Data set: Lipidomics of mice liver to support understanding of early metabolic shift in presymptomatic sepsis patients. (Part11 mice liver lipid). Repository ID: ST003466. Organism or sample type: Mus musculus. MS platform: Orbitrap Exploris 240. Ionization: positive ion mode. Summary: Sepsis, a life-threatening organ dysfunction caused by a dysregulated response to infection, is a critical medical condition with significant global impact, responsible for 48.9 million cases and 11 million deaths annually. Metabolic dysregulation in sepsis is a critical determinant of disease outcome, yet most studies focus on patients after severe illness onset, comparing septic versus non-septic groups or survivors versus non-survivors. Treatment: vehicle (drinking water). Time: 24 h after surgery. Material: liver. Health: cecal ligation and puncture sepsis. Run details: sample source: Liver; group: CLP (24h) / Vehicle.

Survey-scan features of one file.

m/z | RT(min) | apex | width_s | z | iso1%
676.588 | 11.54 | 3.3e5 | 12 | 1 | 47
796.622 | 11.54 | 3.1e5 | 15 | - | -
986.236 | 11.54 | 2.1e5 | 12 | - | -
640.500 | 11.57 | 6.2e5 | 13 | 1 | 30
999.635 | 11.57 | 2.9e5 | 12 | - | -
313.274 | 11.57 | 1.9e5 | 11 | 1 | 20
700.588 | 11.58 | 1.3e6 | 11 | 1 | 51
715.607 | 11.58 | 2.6e5 | 11 | - | -
985.236 | 11.58 | 2.2e5 | 14 | - | -
984.236 | 11.59 | 2.1e5 | 13 | - | -
782.569 | 11.61 | 6.8e5 | 13 | 1 | 50
1000.638 | 11.61 | 1.9e5 | 13 | 1 | 81
350.892 | 11.64 | 3.0e5 | 127 | - | -
660.554 | 11.68 | 1.9e6 | 15 | 1 | 46
665.508 | 11.68 | 1.3e6 | 15 | 1 | 41
681.481 | 11.68 | 9.3e5 | 17 | 1 | 39
688.585 | 11.68 | 7.1e5 | 17 | 1 | 47
702.600 | 11.68 | 2.7e5 | 16 | 1 | 50
214.918 | 11.68 | 2.6e5 | 127 | - | -
664.458 | 11.70 | 3.7e5 | 15 | - | -
794.569 | 11.74 | 7.5e5 | 12 | 1 | 52
288.922 | 11.74 | 3.4e5 | 132 | - | -
1045.204 | 11.76 | 4.8e5 | 18 | - | -
714.594 | 11.78 | 6.9e5 | 13 | - | -
650.572 | 11.78 | 1.7e5 | 13 | 1 | 41
707.489 | 11.80 | 1.0e6 | 14 | 1 | 14
770.569 | 11.80 | 9.5e5 | 12 | 1 | 48
622.541 | 11.80 | 4.8e5 | 14 | 1 | 40
1046.202 | 11.80 | 4.8e5 | 17 | 1 | 65
1044.203 | 11.81 | 4.7e5 | 18 | - | -
339.289 | 11.81 | 1.9e5 | 15 | 1 | 25
710.572 | 11.83 | 3.3e5 | 14 | - | -
643.469 | 11.83 | 1.7e5 | 17 | 1 | 49
726.603 | 11.84 | 1.9e6 | 14 | 1 | 47
740.619 | 11.84 | 7.4e5 | 14 | 1 | 51
627.496 | 11.87 | 2.7e5 | 18 | 1 | 63
711.571 | 11.88 | 2.5e5 | 14 | - | -
220.935 | 11.90 | 1.7e5 | 126 | - | -
838.632 | 11.92 | 9.0e5 | 13 | 1 | 51
752.559 | 11.93 | 1.2e6 | 13 | 1 | 46
862.632 | 11.99 | 2.1e5 | 15 | - | -
760.641 | 12.02 | 1.2e6 | 15 | 1 | 32
785.653 | 12.05 | 1.3e6 | 15 | 1 | 51
778.577 | 12.05 | 1.7e5 | 15 | 1 | 55
782.570 | 12.09 | 9.6e5 | 12 | 1 | 52
984.237 | 12.10 | 9.0e5 | 12 | 1 | 92
1012.268 | 12.12 | 4.7e5 | 11 | 1 | 91
301.216 | 12.12 | 1.8e5 | 11 | 1 | 24
908.238 | 12.17 | 3.2e5 | 12 | 1 | 83
762.601 | 12.18 | 1.2e6 | 16 | 1 | 47
1044.204 | 12.19 | 4.7e5 | 12 | 1 | 90
1100.266 | 12.23 | 1.7e5 | 12 | 1 | 97
610.221 | 12.27 | 2.1e5 | 12 | 1 | 54
740.265 | 12.27 | 2.0e5 | 11 | - | -
612.556 | 12.42 | 2.2e5 | 11 | 1 | 48
589.480 | 12.44 | 8.6e5 | 12 | 1 | 39
584.525 | 12.44 | 5.6e5 | 13 | 1 | 42
605.454 | 12.48 | 5.0e5 | 12 | 1 | 36
668.263 | 12.48 | 2.4e5 | 11 | 1 | 64
595.470 | 12.50 | 3.4e5 | 12 | 1 | 39
639.496 | 12.51 | 1.6e6 | 12 | 1 | 46
948.361 | 12.51 | 4.7e5 | 11 | 1 | 90
523.451 | 12.51 | 2.2e5 | 13 | - | -
655.470 | 12.52 | 1.0e6 | 11 | 1 | 43
634.541 | 12.53 | 2.0e6 | 12 | 1 | 43
920.330 | 12.53 | 6.2e5 | 11 | 1 | 89
663.575 | 12.53 | 3.1e5 | 13 | 1 | 27
1046.202 | 12.53 | 1.9e5 | 12 | - | -
811.669 | 12.54 | 1.7e6 | 13 | 1 | 55
676.588 | 12.54 | 3.3e5 | 11 | - | -
203.086 | 12.55 | 1.7e5 | 24 | - | -
872.569 | 12.56 | 2.0e5 | 12 | 1 | 47
1045.204 | 12.57 | 1.9e5 | 12 | - | -
934.333 | 12.57 | 1.9e5 | 11 | 1 | 68
758.570 | 12.59 | 4.7e5 | 15 | 1 | 61
810.599 | 12.60 | 7.2e5 | 18 | 1 | 53
785.653 | 12.62 | 3.0e5 | 16 | 1 | 56
707.501 | 12.63 | 8.9e5 | 11 | - | -
686.572 | 12.64 | 1.9e6 | 13 | 1 | 50
691.528 | 12.64 | 1.4e6 | 11 | 1 | 43
908.238 | 12.64 | 1.1e6 | 12 | 1 | 88
964.301 | 12.64 | 2.5e5 | 10 | 1 | 81
714.603 | 12.65 | 7.0e5 | 11 | 1 | 51
728.619 | 12.65 | 2.9e5 | 11 | 1 | 53
912.236 | 12.67 | 2.4e5 | 12 | - | -
1026.282 | 12.72 | 1.9e5 | 14 | - | -
716.617 | 12.74 | 2.4e5 | 15 | 1 | 59
1028.283 | 12.75 | 1.6e5 | 14 | - | -
1040.299 | 12.76 | 7.7e5 | 12 | 1 | 99
702.603 | 12.77 | 7.5e5 | 14 | 1 | 50
1012.268 | 12.77 | 6.9e5 | 11 | 1 | 97
796.585 | 12.79 | 6.6e5 | 13 | 1 | 49
339.289 | 12.79 | 1.8e5 | 13 | 1 | 22
638.572 | 12.81 | 5.2e5 | 11 | 1 | 51
718.295 | 12.81 | 3.2e5 | 11 | 1 | 35
589.536 | 12.90 | 2.2e5 | 13 | 1 | 32
566.551 | 12.92 | 1.0e6 | 13 | 1 | 46
548.540 | 12.92 | 5.6e5 | 12 | 1 | 44
639.640 | 12.92 | 3.1e5 | 13 | 1 | 48
588.533 | 12.94 | 4.7e5 | 13 | - | -
1013.268 | 13.03 | 6.9e5 | 7 | 1 | 88
838.632 | 13.03 | 3.5e5 | 18 | - | -
991.187 | 13.03 | 1.7e5 | 5 | - | -
1006.167 | 13.03 | 1.7e5 | 7 | 1 | 97
707.501 | 13.04 | 1.1e6 | 7 | - | -
1043.299 | 13.04 | 3.7e5 | 7 | - | -
1026.282 | 13.05 | 2.7e5 | 6 | 1 | 95
1012.267 | 13.06 | 7.1e5 | 7 | - | -
728.619 | 13.06 | 5.1e5 | 5 | 1 | 57
339.289 | 13.06 | 2.2e5 | 5 | - | -
538.519 | 13.06 | 1.8e5 | 5 | - | -
714.603 | 13.07 | 1.1e6 | 6 | 1 | 53
760.463 | 13.07 | 2.6e5 | 8 | - | -
1073.234 | 13.07 | 2.2e5 | 5 | - | -
968.209 | 13.07 | 2.2e5 | 5 | 1 | 77
798.595 | 13.07 | 1.8e5 | 3 | - | -
1041.299 | 13.08 | 8.9e5 | 8 | 1 | 63
988.235 | 13.08 | 8.1e5 | 8 | - | -
658.510 | 13.08 | 2.8e5 | 5 | - | -
696.595 | 13.08 | 2.4e5 | 5 | - | -
1048.201 | 13.08 | 2.2e5 | 5 | - | -
311.258 | 13.08 | 2.2e5 | 3 | - | -
1190.315 | 13.09 | 3.3e5 | 6 | - | -
1223.977 | 13.09 | 3.3e5 | 5 | - | -
848.516 | 13.09 | 2.9e5 | 6 | - | -
655.551 | 13.09 | 2.9e5 | 4 | - | -
556.442 | 13.09 | 2.9e5 | 7 | - | -
1204.776 | 13.09 | 2.7e5 | 3 | - | -
892.542 | 13.09 | 2.7e5 | 6 | - | -
592.566 | 13.09 | 2.5e5 | 6 | - | -
909.239 | 13.10 | 4.0e5 | 3 | 1 | 77
908.239 | 13.10 | 3.9e5 | 5 | - | -
659.504 | 13.10 | 3.8e5 | 5 | - | -
236.168 | 13.10 | 2.7e5 | 6 | - | -
408.368 | 13.10 | 2.2e5 | 4 | - | -
624.556 | 13.11 | 7.8e5 | 6 | 1 | 44
717.543 | 13.11 | 6.5e5 | 6 | - | -
789.575 | 13.11 | 5.2e5 | 5 | - | -
1067.789 | 13.11 | 4.0e5 | 4 | - | -
558.421 | 13.11 | 3.3e5 | 4 | - | -
694.521 | 13.11 | 3.1e5 | 5 | - | -
350.254 | 13.11 | 2.5e5 | 6 | - | -
1034.677 | 13.11 | 2.3e5 | 6 | - | -
846.033 | 13.11 | 2.3e5 | 5 | - | -
432.280 | 13.11 | 2.0e5 | 6 | - | -
712.587 | 13.12 | 1.8e6 | 5 | 1 | 50
683.483 | 13.12 | 1.1e6 | 5 | 1 | 52
745.455 | 13.12 | 9.6e5 | 6 | - | -
263.237 | 13.12 | 6.0e5 | 5 | - | -
654.548 | 13.12 | 5.9e5 | 5 | - | -
716.438 | 13.12 | 3.6e5 | 7 | - | -
861.629 | 13.12 | 3.6e5 | 5 | - | -
1269.974 | 13.12 | 3.4e5 | 3 | - | -
740.618 | 13.12 | 3.3e5 | 5 | - | -
700.472 | 13.12 | 3.3e5 | 5 | - | -
617.470 | 13.12 | 3.1e5 | 4 | - | -
426.343 | 13.12 | 3.0e5 | 5 | - | -
864.642 | 13.12 | 2.4e5 | 6 | - | -
228.105 | 13.12 | 2.3e5 | 13 | - | -
757.226 | 13.14 | 1.5e6 | 4 | 1 | 76
673.455 | 13.14 | 5.0e5 | 6 | - | -
720.872 | 13.14 | 4.7e5 | 5 | - | -
778.916 | 13.14 | 4.1e5 | 5 | 3 | 138
331.248 | 13.14 | 3.6e5 | 5 | - | -
661.489 | 13.14 | 3.4e5 | 5 | - | -
745.878 | 13.14 | 2.7e5 | 3 | - | -
572.437 | 13.14 | 2.2e5 | 7 | - | -
668.177 | 13.15 | 1.6e6 | 4 | 1 | 55
782.075 | 13.15 | 5.8e5 | 5 | - | -
813.439 | 13.15 | 5.7e5 | 6 | - | -
496.420 | 13.15 | 3.0e5 | 5 | - | -
684.203 | 13.15 | 2.5e5 | 6 | - | -
796.584 | 13.16 | 1.1e6 | 5 | - | -
761.652 | 13.16 | 6.9e5 | 5 | - | -
743.545 | 13.16 | 6.5e5 | 4 | - | -
1100.267 | 13.16 | 6.3e5 | 9 | - | -
526.431 | 13.16 | 5.5e5 | 7 | - | -
832.611 | 13.18 | 1.4e6 | 10 | - | -
720.535 | 13.18 | 1.2e6 | 6 | - | -
803.590 | 13.18 | 1.1e6 | 12 | - | -
794.581 | 13.18 | 9.2e5 | 12 | - | -
299.061 | 13.18 | 8.9e5 | 3 | - | -
355.070 | 13.18 | 8.7e5 | 3 | - | -
757.558 | 13.18 | 8.0e5 | 6 | - | -
1095.237 | 13.19 | 1.7e6 | 3 | 1 | 54
1099.319 | 13.19 | 1.7e6 | 3 | - | -
772.569 | 13.19 | 1.4e6 | 12 | - | -
1093.237 | 13.19 | 1.2e6 | 3 | 1 | 88
749.052 | 13.19 | 1.1e6 | 6 | - | -
762.560 | 13.19 | 9.7e5 | 4 | - | -
781.577 | 13.19 | 9.6e5 | 10 | - | -
227.451 | 13.19 | 9.6e5 | 5 | - | -
1082.300 | 13.19 | 9.3e5 | 5 | - | -
770.691 | 13.19 | 9.3e5 | 8 | - | -
756.634 | 13.19 | 9.2e5 | 3 | - | -
784.576 | 13.19 | 8.5e5 | 14 | - | -
482.405 | 13.19 | 6.1e5 | 17 | - | -
1044.203 | 13.20 | 1.9e6 | 8 | - | -
650.572 | 13.20 | 1.6e6 | 5 | 1 | 48
846.634 | 13.20 | 1.2e6 | 6 | - | -
769.563 | 13.20 | 1.2e6 | 7 | - | -
777.569 | 13.20 | 1.1e6 | 3 | - | -
823.605 | 13.20 | 1.1e6 | 7 | - | -
770.566 | 13.20 | 1.1e6 | 8 | - | -
1135.251 | 13.20 | 9.8e5 | 7 | - | -
738.046 | 13.20 | 9.7e5 | 6 | - | -
752.557 | 13.20 | 9.6e5 | 9 | - | -
817.604 | 13.20 | 9.4e5 | 12 | - | -
840.648 | 13.20 | 8.8e5 | 4 | - | -
661.496 | 13.20 | 8.5e5 | 4 | - | -
371.240 | 13.20 | 8.1e5 | 12 | - | -
717.870 | 13.20 | 6.0e5 | 5 | - | -
687.505 | 13.20 | 5.4e5 | 7 | - | -
285.221 | 13.21 | 1.9e6 | 5 | - | -
1113.334 | 13.21 | 1.9e6 | 5 | - | -
541.461 | 13.21 | 1.8e6 | 4 | - | -
745.548 | 13.21 | 1.4e6 | 6 | - | -
799.588 | 13.21 | 1.3e6 | 5 | - | -
1047.202 | 13.21 | 1.1e6 | 6 | - | -
775.947 | 13.21 | 9.2e5 | 8 | - | -
776.573 | 13.21 | 7.9e5 | 8 | - | -
468.389 | 13.21 | 5.0e5 | 10 | - | -
665.464 | 13.21 | 4.4e5 | 6 | - | -
614.551 | 13.22 | 1.9e6 | 5 | 1 | 50
523.450 | 13.22 | 1.8e6 | 5 | 1 | 45
709.500 | 13.22 | 1.7e6 | 5 | - | -
765.565 | 13.22 | 1.5e6 | 5 | - | -
968.211 | 13.22 | 1.2e6 | 4 | 1 | 94
810.598 | 13.22 | 1.2e6 | 10 | 2 | 99
810.719 | 13.22 | 1.2e6 | 6 | - | -
805.466 | 13.22 | 1.1e6 | 4 | - | -
825.605 | 13.22 | 9.7e5 | 6 | - | -
767.786 | 13.22 | 8.6e5 | 9 | - | -
798.590 | 13.22 | 8.6e5 | 12 | - | -
586.520 | 13.22 | 7.2e5 | 5 | - | -
740.218 | 13.22 | 5.9e5 | 12 | - | -
680.563 | 13.23 | 1.4e6 | 3 | - | -
801.588 | 13.23 | 1.3e6 | 5 | - | -
823.477 | 13.23 | 1.2e6 | 3 | - | -
838.113 | 13.23 | 1.1e6 | 3 | - | -
779.826 | 13.23 | 9.7e5 | 5 | - | -
788.705 | 13.23 | 9.5e5 | 5 | - | -
624.237 | 13.23 | 9.2e5 | 10 | - | -
786.599 | 13.23 | 8.1e5 | 5 | - | -
625.237 | 13.23 | 8.0e5 | 5 | - | -
727.540 | 13.23 | 7.8e5 | 4 | - | -
759.809 | 13.23 | 7.8e5 | 5 | - | -
778.077 | 13.23 | 6.7e5 | 6 | - | -
771.469 | 13.24 | 1.2e6 | 7 | - | -
743.548 | 13.24 | 8.5e5 | 7 | - | -
812.348 | 13.24 | 8.1e5 | 7 | - | -
992.735 | 13.24 | 7.2e5 | 4 | - | -
832.486 | 13.24 | 6.7e5 | 7 | - | -
699.470 | 13.24 | 5.7e5 | 5 | - | -
777.692 | 13.24 | 5.5e5 | 8 | - | -
747.222 | 13.24 | 5.2e5 | 4 | - | -
803.215 | 13.25 | 1.3e6 | 3 | - | -
759.892 | 13.25 | 1.3e6 | 4 | - | -
750.554 | 13.25 | 1.1e6 | 10 | - | -
821.604 | 13.25 | 9.5e5 | 7 | - | -
732.541 | 13.25 | 7.6e5 | 3 | - | -
1125.831 | 13.25 | 5.8e5 | 8 | - | -
790.582 | 13.27 | 1.4e6 | 5 | - | -
763.565 | 13.27 | 1.1e6 | 8 | - | -
805.592 | 13.27 | 7.6e5 | 5 | - | -
825.107 | 13.27 | 6.6e5 | 8 | - | -
746.772 | 13.27 | 6.5e5 | 4 | - | -
845.120 | 13.27 | 6.4e5 | 4 | - | -
808.720 | 13.27 | 6.2e5 | 7 | - | -
789.081 | 13.27 | 6.2e5 | 5 | - | -
845.500 | 13.27 | 6.0e5 | 7 | - | -
762.895 | 13.27 | 5.9e5 | 5 | - | -
806.968 | 13.27 | 5.8e5 | 6 | - | -
854.375 | 13.27 | 5.7e5 | 6 | - | -
859.630 | 13.27 | 5.4e5 | 7 | - | -
792.461 | 13.27 | 5.3e5 | 6 | - | -
790.703 | 13.27 | 4.8e5 | 6 | - | -
819.850 | 13.27 | 4.6e5 | 3 | - | -
829.109 | 13.27 | 4.4e5 | 5 | - | -
817.979 | 13.27 | 4.4e5 | 7 | - | -
788.957 | 13.27 | 4.0e5 | 4 | - | -
784.133 | 13.27 | 3.9e5 | 5 | - | -
792.208 | 13.27 | 3.7e5 | 5 | - | -
570.458 | 13.27 | 3.3e5 | 10 | - | -
774.240 | 13.28 | 7.8e5 | 7 | - | -
769.455 | 13.28 | 7.5e5 | 5 | - | -
772.678 | 13.28 | 7.0e5 | 8 | - | -
665.513 | 13.28 | 6.7e5 | 3 | - | -
797.838 | 13.28 | 6.6e5 | 5 | - | -
740.549 | 13.28 | 6.3e5 | 5 | - | -
785.915 | 13.28 | 6.0e5 | 8 | - | -
776.247 | 13.28 | 5.8e5 | 4 | - | -
660.556 | 13.28 | 5.6e5 | 5 | - | -
794.336 | 13.28 | 5.5e5 | 5 | - | -
772.901 | 13.28 | 5.4e5 | 6 | - | -
848.622 | 13.28 | 5.3e5 | 8 | - | -
834.235 | 13.28 | 5.1e5 | 4 | - | -
1012.268 | 13.28 | 5.0e5 | 4 | 1 | 97
810.471 | 13.28 | 5.0e5 | 7 | - | -
769.677 | 13.28 | 4.9e5 | 3 | - | -
821.480 | 13.28 | 4.5e5 | 7 | - | -
835.869 | 13.28 | 4.5e5 | 5 | - | -
828.859 | 13.28 | 4.3e5 | 5 | - | -
764.569 | 13.29 | 9.1e5 | 9 | 2 | 52
758.113 | 13.29 | 7.1e5 | 7 | - | -
822.602 | 13.29 | 6.8e5 | 8 | 2 | 63
787.466 | 13.29 | 6.5e5 | 5 | - | -
780.796 | 13.29 | 5.9e5 | 6 | - | -
775.255 | 13.29 | 5.6e5 | 3 | - | -
764.453 | 13.29 | 5.5e5 | 6 | - | -
837.992 | 13.29 | 5.4e5 | 6 | - | -
827.108 | 13.29 | 5.2e5 | 3 | - | -
836.113 | 13.29 | 5.1e5 | 7 | - | -
1155.105 | 13.29 | 4.8e5 | 7 | - | -
939.098 | 13.29 | 4.7e5 | 8 | - | -
776.018 | 13.29 | 4.6e5 | 5 | - | -
843.368 | 13.29 | 4.4e5 | 6 | - | -
757.561 | 13.29 | 4.3e5 | 8 | - | -
1154.853 | 13.29 | 4.3e5 | 6 | - | -
770.902 | 13.29 | 4.2e5 | 6 | - | -
805.341 | 13.29 | 3.6e5 | 5 | - | -
748.554 | 13.30 | 8.2e5 | 5 | - | -
746.889 | 13.30 | 6.5e5 | 9 | - | -
793.585 | 13.30 | 6.3e5 | 7 | 2 | 95
797.963 | 13.30 | 5.8e5 | 5 | - | -
774.071 | 13.30 | 5.7e5 | 8 | - | -
755.001 | 13.30 | 5.6e5 | 5 | - | -
792.137 | 13.30 | 5.2e5 | 4 | - | -
792.086 | 13.30 | 5.2e5 | 4 | - | -
784.020 | 13.30 | 5.2e5 | 6 | - | -
756.445 | 13.30 | 4.9e5 | 5 | - | -
799.715 | 13.30 | 4.8e5 | 5 | - | -
852.628 | 13.30 | 4.8e5 | 6 | - | -
793.695 | 13.30 | 4.8e5 | 6 | - | -
754.557 | 13.30 | 4.6e5 | 8 | - | -
759.451 | 13.30 | 4.5e5 | 6 | - | -
824.982 | 13.30 | 4.4e5 | 3 | - | -
835.990 | 13.30 | 4.3e5 | 6 | - | -
844.645 | 13.30 | 4.3e5 | 3 | - | -
780.684 | 13.30 | 4.3e5 | 7 | - | -
894.658 | 13.30 | 4.2e5 | 6 | - | -
785.689 | 13.30 | 4.0e5 | 5 | - | -
813.681 | 13.30 | 3.8e5 | 3 | - | -
826.732 | 13.30 | 3.8e5 | 5 | - | -
832.237 | 13.30 | 3.8e5 | 5 | - | -
927.489 | 13.30 | 3.7e5 | 5 | - | -
832.362 | 13.30 | 3.7e5 | 3 | - | -
809.815 | 13.30 | 3.7e5 | 6 | - | -
826.858 | 13.30 | 3.4e5 | 6 | - | -
797.142 | 13.30 | 2.8e5 | 5 | - | -
819.725 | 13.31 | 8.8e5 | 7 | - | -
801.474 | 13.31 | 7.6e5 | 6 | - | -
819.605 | 13.31 | 7.3e5 | 6 | - | -
779.130 | 13.31 | 6.6e5 | 7 | - | -
806.714 | 13.31 | 6.0e5 | 5 | - | -
852.374 | 13.31 | 6.0e5 | 5 | - | -
803.477 | 13.31 | 5.1e5 | 5 | - | -
769.234 | 13.31 | 5.0e5 | 8 | - | -
761.341 | 13.31 | 5.0e5 | 7 | - | -
881.651 | 13.31 | 4.8e5 | 5 | - | -
830.733 | 13.31 | 4.6e5 | 6 | - | -
775.792 | 13.31 | 4.5e5 | 5 | 3 | 96
785.079 | 13.31 | 4.4e5 | 5 | - | -
756.669 | 13.31 | 4.4e5 | 5 | - | -
806.481 | 13.31 | 4.3e5 | 7 | - | -
783.910 | 13.31 | 4.1e5 | 7 | - | -
815.852 | 13.31 | 4.1e5 | 6 | - | -
766.011 | 13.31 | 4.0e5 | 4 | - | -
830.487 | 13.31 | 3.9e5 | 6 | - | -
841.369 | 13.31 | 3.6e5 | 8 | - | -
875.645 | 13.31 | 3.6e5 | 9 | - | -
824.494 | 13.31 | 2.5e5 | 6 | - | -
766.234 | 13.32 | 8.9e5 | 7 | - | -
775.908 | 13.32 | 7.2e5 | 6 | - | -
790.467 | 13.32 | 6.8e5 | 6 | - | -
779.019 | 13.32 | 6.7e5 | 4 | - | -
767.676 | 13.32 | 6.7e5 | 8 | - | -
788.914 | 13.32 | 6.4e5 | 8 | - | -
839.743 | 13.32 | 6.3e5 | 7 | - | -
783.800 | 13.32 | 6.1e5 | 5 | - | -
753.222 | 13.32 | 5.5e5 | 6 | - | -
761.228 | 13.32 | 5.4e5 | 8 | - | -
767.566 | 13.32 | 5.3e5 | 10 | - | -
795.364 | 13.32 | 5.3e5 | 5 | - | -
730.541 | 13.32 | 5.1e5 | 8 | - | -
1183.877 | 13.32 | 4.9e5 | 4 | 2 | 102
793.474 | 13.32 | 4.4e5 | 6 | - | -
753.001 | 13.32 | 4.3e5 | 5 | - | -
950.907 | 13.32 | 4.2e5 | 6 | - | -
877.644 | 13.32 | 4.2e5 | 6 | - | -
792.251 | 13.32 | 3.9e5 | 5 | - | -
865.136 | 13.32 | 3.8e5 | 5 | 2 | 106
762.785 | 13.32 | 3.8e5 | 8 | - | -
830.362 | 13.32 | 3.8e5 | 6 | - | -
850.375 | 13.32 | 3.7e5 | 3 | - | -
812.224 | 13.32 | 3.6e5 | 3 | - | -
800.143 | 13.32 | 3.5e5 | 4 | - | -
801.091 | 13.32 | 3.2e5 | 6 | - | -
683.501 | 13.33 | 2.1e6 | 5 | 1 | 50
704.619 | 13.33 | 7.6e5 | 4 | 1 | 44
